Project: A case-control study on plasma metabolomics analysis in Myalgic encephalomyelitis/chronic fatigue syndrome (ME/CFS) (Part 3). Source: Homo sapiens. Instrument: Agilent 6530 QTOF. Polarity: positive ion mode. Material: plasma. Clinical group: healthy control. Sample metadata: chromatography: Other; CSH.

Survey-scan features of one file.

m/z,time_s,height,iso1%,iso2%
272.258,362,2.7e3,-,-
369.353,362,2.3e3,-,-
658.545,363,3.4e3,63,-
684.557,363,4.4e3,-,-
338.092,363,3.8e3,-,-
799.629,363,2.3e3,-,-
255.234,364,5.8e3,-,-
686.550,364,3.3e3,63,-
912.514,364,3.6e3,-,-
860.616,364,2.4e3,-,-
882.609,365,4.2e3,-,-
766.581,365,3.7e3,-,-
371.317,365,2.3e3,-,-
910.518,365,3.9e3,-,-
711.565,365,2.5e3,59,-
882.601,366,3.8e3,-,-
660.552,366,3.5e3,-,-
784.593,366,3.1e3,-,-
606.979,366,2.8e3,-,-
166.101,366,2.6e3,-,-
884.502,366,6.1e3,74,93
165.113,366,3.9e3,-,-
524.880,366,2.6e3,-,-
323.195,366,2.4e3,-,-
781.619,367,9.9e3,63,-
848.656,367,7.2e3,-,-
694.632,367,5.5e3,48,-
849.649,367,5.5e3,-,-
865.608,367,5.0e3,-,-
138.127,367,4.0e3,-,-
283.264,367,2.8e3,-,-
944.463,367,2.3e3,-,-
371.309,367,3.2e3,-,-
480.396,367,2.8e3,-,-
942.461,367,2.5e3,-,-
195.122,368,6.6e3,-,-
559.947,368,3.9e3,-,-
381.282,368,2.7e3,-,-
1261.447,368,2.6e3,77,-
134.099,368,2.3e3,-,-
820.633,369,2.7e3,72,-
126.107,369,2.6e3,-,-
269.245,369,2.4e3,-,-
864.642,369,3.5e3,-,-
352.250,369,3.1e3,-,-
996.497,369,2.4e3,69,-
849.638,370,3.7e3,-,-
938.531,370,3.4e3,-,-
875.640,370,2.4e3,76,-
242.122,370,3.6e3,-,-
835.651,370,2.7e3,-,-
254.241,370,2.5e3,-,-
949.570,370,2.3e3,-,-
758.582,371,5.1e3,-,-
809.632,371,2.9e3,-,-
729.564,371,5.1e3,-,-
629.586,371,2.9e3,-,-
558.507,371,2.5e3,-,-
894.583,371,2.5e3,-,-
368.269,371,2.3e3,-,-
891.609,372,5.2e3,-,-
642.601,372,4.7e3,55,-
1599.277,372,4.2e3,100,59
936.532,372,4.2e3,56,-
242.225,372,3.7e3,-,-
856.644,372,3.7e3,-,-
1573.251,372,3.5e3,112,-
917.629,372,3.3e3,-,-
826.632,372,2.9e3,-,-
1293.426,372,2.8e3,-,-
638.651,372,2.6e3,-,-
994.500,372,2.5e3,-,-
150.028,372,2.5e3,-,-
1599.263,372,3.7e3,117,68
592.943,372,3.3e3,-,-
730.577,372,2.9e3,-,-
784.598,372,2.4e3,-,-
807.633,373,1.0e4,58,-
728.560,373,1.0e4,-,-
205.189,373,4.6e3,-,-
868.561,373,5.3e3,68,-
206.090,373,3.2e3,-,-
426.196,373,3.0e3,-,-
893.609,373,2.3e3,-,-
275.276,374,3.9e3,-,-
138.908,374,2.5e3,-,-
1290.432,374,6.4e3,73,75
413.266,374,4.8e3,-,-
258.098,374,3.2e3,-,-
718.635,374,2.6e3,-,-
892.613,374,2.3e3,-,-
178.121,375,4.4e3,-,-
606.971,375,2.7e3,-,-
928.517,375,2.4e3,-,-
704.614,375,2.3e3,-,-
913.488,375,5.9e3,49,62
695.149,375,4.1e3,-,-
589.478,375,3.9e3,58,-
910.523,375,3.2e3,-,-
584.525,376,1.0e4,50,18
626.565,376,4.5e3,43,-
549.487,376,4.5e3,-,-
153.132,376,2.7e3,-,-
256.819,376,2.6e3,-,-
662.557,376,2.5e3,-,-
816.645,376,6.1e3,-,-
612.541,376,5.3e3,-,-
688.564,376,4.3e3,-,-
626.573,376,4.1e3,47,-
702.596,376,3.4e3,-,-
167.149,376,2.8e3,-,-
744.644,377,6.5e3,51,-
687.566,377,6.4e3,50,-
730.630,377,5.1e3,-,-
254.241,377,3.3e3,-,-
151.096,377,2.3e3,-,-
799.648,377,3.9e3,-,-
352.247,377,3.0e3,-,-
822.479,377,2.8e3,-,-
686.565,378,3.6e3,-,-
206.091,378,3.4e3,-,-
178.118,378,3.2e3,-,-
924.009,378,2.5e3,-,-
586.535,378,2.3e3,-,-
665.506,378,3.9e3,-,-
774.649,378,2.4e3,-,-
199.175,378,2.3e3,-,-
742.534,379,9.6e3,56,-
205.186,379,4.4e3,-,-
300.287,379,4.2e3,-,-
480.390,379,3.1e3,-,-
214.088,379,2.8e3,-,-
761.648,379,7.6e3,-,-
566.547,379,5.1e3,-,-
714.579,379,2.6e3,-,-
762.640,380,4.6e3,-,-
258.102,380,4.2e3,-,-
594.577,380,3.6e3,-,-
567.550,380,3.4e3,-,-
188.056,380,7.0e3,-,-
756.645,380,4.3e3,55,-
302.144,380,3.4e3,-,-
239.150,380,3.1e3,-,-
686.452,380,2.3e3,-,-
228.208,381,8.2e3,-,-
136.068,381,2.7e3,-,-
228.104,382,4.3e3,-,-
493.407,382,4.5e3,-,-
242.226,382,3.9e3,-,-
666.601,383,1.0e4,54,-
786.635,383,4.3e3,-,-
631.467,383,2.8e3,-,-
575.502,383,1.0e4,49,-
300.144,383,5.7e3,-,-
350.252,383,2.6e3,-,-
250.986,383,2.5e3,-,-
746.571,384,4.1e3,49,-
664.458,384,3.6e3,-,-
816.645,384,3.2e3,-,-
283.263,385,3.9e3,-,-
628.565,385,3.9e3,39,-
813.679,385,4.0e3,-,-
464.375,385,3.0e3,-,-
748.045,385,2.4e3,-,-
230.139,386,4.8e3,-,-
601.518,386,6.4e3,-,-
558.487,386,4.1e3,42,-
585.502,387,3.2e3,-,-
619.530,387,3.1e3,-,-
752.571,387,3.0e3,-,-
217.107,387,2.4e3,-,-
369.350,387,5.2e3,-,-
657.489,387,3.8e3,67,-
795.634,387,3.7e3,66,-
752.559,387,3.3e3,-,-
776.651,387,3.1e3,-,-
600.525,387,2.9e3,-,-
269.249,387,2.6e3,-,-
436.331,387,2.4e3,-,-
639.560,388,3.3e3,-,-
151.097,388,2.5e3,-,-
831.689,388,3.8e3,69,-
350.258,388,3.1e3,-,-
302.143,388,2.8e3,-,-
126.101,388,2.7e3,-,-
812.656,388,2.5e3,-,-
524.881,388,2.3e3,-,-
837.623,389,2.7e3,-,-
874.667,389,2.4e3,-,-
825.676,389,4.7e3,61,-
559.949,389,3.6e3,-,-
848.652,389,2.5e3,71,-
255.235,390,7.3e3,-,-
138.125,390,5.3e3,-,-
199.175,390,4.3e3,-,-
592.950,390,3.1e3,-,-
254.244,390,2.5e3,-,-
824.652,390,3.6e3,-,-
898.517,390,2.3e3,-,-
281.161,391,2.3e3,-,-
